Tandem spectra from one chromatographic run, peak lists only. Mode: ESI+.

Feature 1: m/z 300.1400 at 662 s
114.0963;10
120.8902;11
169.7907;19
239.1996;19
240.1230;12
241.1234;19
246.3057;10
256.3239;21
268.2200;8
283.3133;100

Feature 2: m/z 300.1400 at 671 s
114.0126;10
177.0861;14
199.0293;9
214.1904;8
240.1937;9
245.0856;10
254.1176;10
258.0038;22
282.1124;43
283.0495;100

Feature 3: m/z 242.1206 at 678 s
95.0191;15
101.0740;16
153.1607;16
169.1467;18
182.1154;97
184.1788;20
200.1067;79
206.8866;24
224.2787;100
225.1479;28

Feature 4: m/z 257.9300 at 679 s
124.9186;10
173.1412;11
198.2151;16
199.9304;14
215.0062;10
216.0606;19
222.7950;23
230.1224;14
239.2422;18
241.1803;100

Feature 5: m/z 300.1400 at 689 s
204.0649;11
214.1740;8
214.9020;9
242.0661;8
264.2719;13
267.9882;9
271.2723;8
282.1235;62
283.1829;100
284.1013;11

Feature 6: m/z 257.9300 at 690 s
123.0738;28
177.1752;33
183.0707;29
196.9377;34
198.2004;44
211.9302;43
213.0777;32
214.9670;70
215.9865;29
241.1118;100

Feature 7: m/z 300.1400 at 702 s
94.0014;7
170.9027;7
236.0027;14
240.1332;22
254.1135;18
258.2412;8
269.9743;16
282.2885;92
283.2198;100
283.8655;8

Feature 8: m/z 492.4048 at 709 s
164.9208;39
204.9824;47
222.9925;34
317.1073;45
322.8174;87
335.1194;38
357.1464;50
372.1660;69
373.1585;24
407.7961;100

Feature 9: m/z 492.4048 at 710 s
317.1484;17
372.1700;10
373.1627;11
380.1502;26
433.0396;24
456.3479;11
474.4177;59
475.3806;24
483.6933;100
484.3811;19

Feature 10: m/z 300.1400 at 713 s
188.0219;8
190.8259;7
200.0846;8
222.2759;16
225.2020;9
234.2621;5
240.2429;7
265.1242;14
282.1215;100
283.2374;76

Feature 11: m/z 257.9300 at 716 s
163.1703;12
168.8223;12
173.0996;14
198.2445;19
199.2205;16
215.2434;30
217.0023;14
239.0330;34
240.0838;87
241.1995;100

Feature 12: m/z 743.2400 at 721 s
657.6687;51
658.4726;74
681.4594;34
683.2346;50
684.2847;26
690.4537;29
708.5661;63
724.6232;40
725.5348;100
726.5156;46

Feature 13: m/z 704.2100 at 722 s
357.2142;21
431.0366;26
447.2067;55
619.1444;24
620.0439;25
669.2844;26
685.5157;30
686.6941;100
687.6257;27
695.5372;22

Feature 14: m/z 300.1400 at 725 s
168.0926;7
199.0497;12
228.0533;6
237.2763;16
240.2885;28
258.9817;15
264.2514;22
272.2261;28
282.2886;91
283.2608;100

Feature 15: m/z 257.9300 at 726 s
128.1181;22
155.1640;21
196.9598;30
197.9686;46
199.0767;46
214.0938;21
216.0975;40
229.2023;25
239.1101;30
241.1252;100

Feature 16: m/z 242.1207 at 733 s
121.1626;13
168.1365;12
182.1332;76
183.1431;29
184.1462;16
185.0746;18
196.2019;17
200.0133;30
224.1577;100
225.0971;48

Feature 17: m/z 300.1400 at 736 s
114.0719;9
183.8778;9
209.2479;6
240.1296;15
241.2108;14
255.2906;7
258.2279;18
282.2574;35
283.2546;100
283.9926;7

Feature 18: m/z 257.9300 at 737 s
174.1921;15
197.0653;22
198.0303;15
214.9677;28
226.2162;29
229.1373;15
230.2198;35
238.2968;17
240.2167;76
241.1175;100

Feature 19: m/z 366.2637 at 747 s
137.0807;9
212.2034;9
278.1929;11
306.1437;25
308.1083;10
320.2744;26
324.0197;10
331.2996;32
348.2179;85
349.2716;100

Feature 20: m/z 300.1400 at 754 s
122.9573;8
226.1683;16
237.2358;7
240.0037;21
241.1962;17
264.1599;9
268.1397;6
272.1889;8
282.1148;79
283.1805;100

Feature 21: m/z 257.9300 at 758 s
128.0307;15
170.9992;14
197.0748;29
215.1407;28
216.1237;31
216.9137;16
230.2095;16
239.1565;33
240.1657;77
241.2145;100

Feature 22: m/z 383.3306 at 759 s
218.9973;9
239.1852;13
247.2762;11
253.1716;10
301.1275;13
323.2679;38
324.3366;18
327.0912;24
365.2549;100
366.3522;19

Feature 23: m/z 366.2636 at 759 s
111.8395;9
149.1343;11
204.9406;13
254.9456;14
282.1461;11
320.2945;100
321.2987;39
324.8487;34
331.3359;16
349.3470;30

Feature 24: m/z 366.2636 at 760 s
163.9811;8
279.1425;15
306.0557;16
307.2815;9
320.3908;11
321.2814;12
330.2355;9
331.3713;35
348.3129;55
349.2655;100

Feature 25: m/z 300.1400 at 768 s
111.1206;8
193.8446;8
215.2664;18
223.1753;11
242.0754;19
254.2328;33
265.1830;11
282.2634;42
283.3561;100
284.0245;12

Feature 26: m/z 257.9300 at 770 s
140.1188;8
149.1770;9
163.1161;10
196.9438;50
197.9717;41
215.1424;36
231.1850;17
233.9698;15
239.1855;30
241.2155;100

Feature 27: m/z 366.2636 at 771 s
97.1009;15
204.9397;11
254.9454;19
280.9226;10
306.8419;9
320.2949;100
321.2991;41
324.8513;34
331.3369;20
349.3471;22

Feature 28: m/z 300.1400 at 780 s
122.9874;15
188.1815;15
212.1069;24
240.2686;13
241.0999;54
245.1752;14
264.1319;11
265.1759;30
282.1760;70
283.2319;100

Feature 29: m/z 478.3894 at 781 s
168.0583;17
347.1766;20
349.2414;22
391.3256;23
393.1383;15
405.4686;15
419.2732;19
420.3009;32
460.3055;100
461.3116;61

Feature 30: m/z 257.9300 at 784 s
147.0340;11
165.0436;13
176.0403;9
183.1653;13
185.9496;10
197.1286;17
198.1060;28
215.0849;14
240.2172;74
241.1042;100

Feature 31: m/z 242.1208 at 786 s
135.1622;8
153.0927;6
169.0777;10
181.9553;60
196.0233;11
197.0454;6
200.1028;35
214.1286;6
224.0312;71
225.1034;100

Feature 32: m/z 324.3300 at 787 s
210.0915;9
257.1430;7
263.3151;10
264.1477;13
267.0514;8
279.1659;100
282.1100;15
288.1772;8
306.2709;75
307.1248;20

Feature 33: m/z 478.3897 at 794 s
349.3050;22
391.0932;30
392.9228;29
418.4082;31
419.2959;23
420.2910;19
442.2415;15
460.2540;100
461.2588;62
469.7594;16

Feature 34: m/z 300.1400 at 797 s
114.0882;10
129.0001;11
212.1146;18
226.1525;20
256.1831;19
258.0654;38
263.9601;11
268.3183;19
282.2385;42
283.2885;100

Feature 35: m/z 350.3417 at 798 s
86.0923;11
143.1018;4
144.1288;4
171.0708;100
196.2315;4
218.0722;93
247.2896;3
308.0837;3
332.2589;9
333.1301;4

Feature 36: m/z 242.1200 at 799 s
81.1026;11
126.1708;7
156.0377;15
182.1255;86
195.1005;10
196.1321;15
199.8479;31
207.1378;11
224.1463;92
225.1934;100

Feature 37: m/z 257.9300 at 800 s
70.1040;15
173.1016;23
197.9384;16
216.1826;25
223.1816;15
226.1509;24
230.2675;24
239.0933;52
240.1110;65
241.2357;100

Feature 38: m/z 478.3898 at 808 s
343.1853;16
347.1277;22
357.2169;13
391.3003;29
393.0734;14
418.3536;30
419.2674;32
442.3795;12
460.2262;100
461.3289;79

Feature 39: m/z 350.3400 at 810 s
86.0465;17
115.0413;4
143.1797;6
144.1296;4
170.9806;94
218.0757;100
247.2052;3
266.2440;4
332.2440;14
333.1437;6

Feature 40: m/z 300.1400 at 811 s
154.0915;11
158.9835;12
215.0357;15
223.1783;15
227.7861;11
240.9503;21
254.2394;11
258.1262;15
282.2036;51
283.1518;100

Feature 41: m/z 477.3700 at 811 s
109.1011;5
128.9538;9
133.0857;6
137.0565;5
142.9483;21
164.9209;52
343.1299;6
357.1470;100
358.1494;20
477.3672;6

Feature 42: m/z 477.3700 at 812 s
357.1997;17
358.1426;10
392.8203;10
417.1320;27
419.0872;12
435.2042;11
436.1293;13
441.3760;13
459.2292;97
460.2759;100

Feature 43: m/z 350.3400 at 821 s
86.0696;19
115.0812;4
143.1226;4
144.0595;4
168.1330;3
171.0432;97
189.0351;3
218.0919;100
247.3058;3
332.3110;7

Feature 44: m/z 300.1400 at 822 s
168.9711;37
237.2744;23
239.2606;30
239.9171;32
241.2068;26
246.3033;23
254.1974;30
259.0470;40
282.2596;100
283.1940;88

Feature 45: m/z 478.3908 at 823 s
343.1357;14
349.2514;13
391.2871;19
393.0135;13
418.4626;20
419.2434;29
420.3167;10
443.2633;14
460.2915;100
461.2402;52

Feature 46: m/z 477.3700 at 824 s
109.1017;5
128.9534;11
133.0859;9
142.9482;16
164.9206;53
255.1202;6
271.1198;4
343.1299;7
357.1473;100
358.1507;23

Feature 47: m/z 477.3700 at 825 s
167.9208;6
357.1779;15
389.4050;6
417.1304;11
419.2385;10
432.7933;11
436.0716;5
459.1837;100
460.2009;72
468.5466;5

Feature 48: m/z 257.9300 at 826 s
122.0068;16
129.0646;20
166.1715;16
171.0971;21
197.2174;35
215.0154;22
216.0950;32
217.0222;22
239.2234;100
240.2289;54

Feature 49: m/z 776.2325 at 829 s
149.0453;17
223.0636;22
225.0434;9
267.0005;15
281.0509;26
285.0101;21
299.0629;17
341.0186;28
355.0707;100
359.0298;30

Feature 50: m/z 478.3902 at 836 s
391.2691;19
392.9582;15
415.0543;11
418.1206;16
419.0854;19
433.3415;14
442.2021;9
446.1083;10
460.2166;100
461.2520;32

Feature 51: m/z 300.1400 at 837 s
136.9541;9
149.0998;11
205.0508;7
215.0917;10
223.8410;24
240.2697;11
265.2976;19
272.3402;37
282.3167;76
283.2419;100

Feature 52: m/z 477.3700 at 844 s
128.9534;8
137.1317;5
142.9483;20
164.9207;44
171.8763;3
255.1216;5
357.1469;100
358.1503;15
416.9710;3

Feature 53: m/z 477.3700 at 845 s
255.1310;10
309.1419;12
357.1094;33
417.1258;39
419.1637;16
436.2049;17
442.1744;11
459.2072;100
460.2705;88
468.7945;13

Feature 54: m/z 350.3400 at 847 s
143.1152;5
144.1091;3
171.0790;91
189.2338;2
218.0941;100
247.1704;2
290.2754;4
292.1682;2
332.3199;8
333.3010;4

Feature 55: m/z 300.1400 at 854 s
135.1663;7
168.8705;14
200.1209;14
238.2753;9
240.2879;7
241.1001;33
258.1889;28
265.2964;21
282.0492;48
283.2342;100

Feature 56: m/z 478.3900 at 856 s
391.3133;8
393.0791;21
418.1002;16
419.1551;17
420.3849;13
433.3856;13
442.2953;9
443.3791;9
460.2376;100
461.2475;50

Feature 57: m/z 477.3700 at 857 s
128.9539;11
133.0852;7
142.9478;16
164.9208;58
255.1170;6
310.1727;5
316.3753;4
357.1469;100
358.1494;20
428.3501;5

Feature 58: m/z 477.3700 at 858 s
325.2209;12
357.1400;30
417.1765;31
419.1447;13
420.3618;10
435.3991;15
436.2547;14
445.1548;14
459.3032;100
460.2117;97

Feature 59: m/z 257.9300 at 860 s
173.9780;23
198.1803;22
199.2005;33
211.2169;20
216.1282;24
222.1328;19
225.9698;18
239.2836;37
240.1401;100
241.0946;44

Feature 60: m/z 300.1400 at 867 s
113.9661;19
144.9640;14
169.1352;14
198.1276;16
214.9381;16
225.2687;12
240.1900;21
244.8748;14
282.2085;23
283.2288;100

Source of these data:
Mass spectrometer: LTQ Velos ETD
Sample: method: LC-MS/MS lipidomics positive mode; run type: blank
Dataset: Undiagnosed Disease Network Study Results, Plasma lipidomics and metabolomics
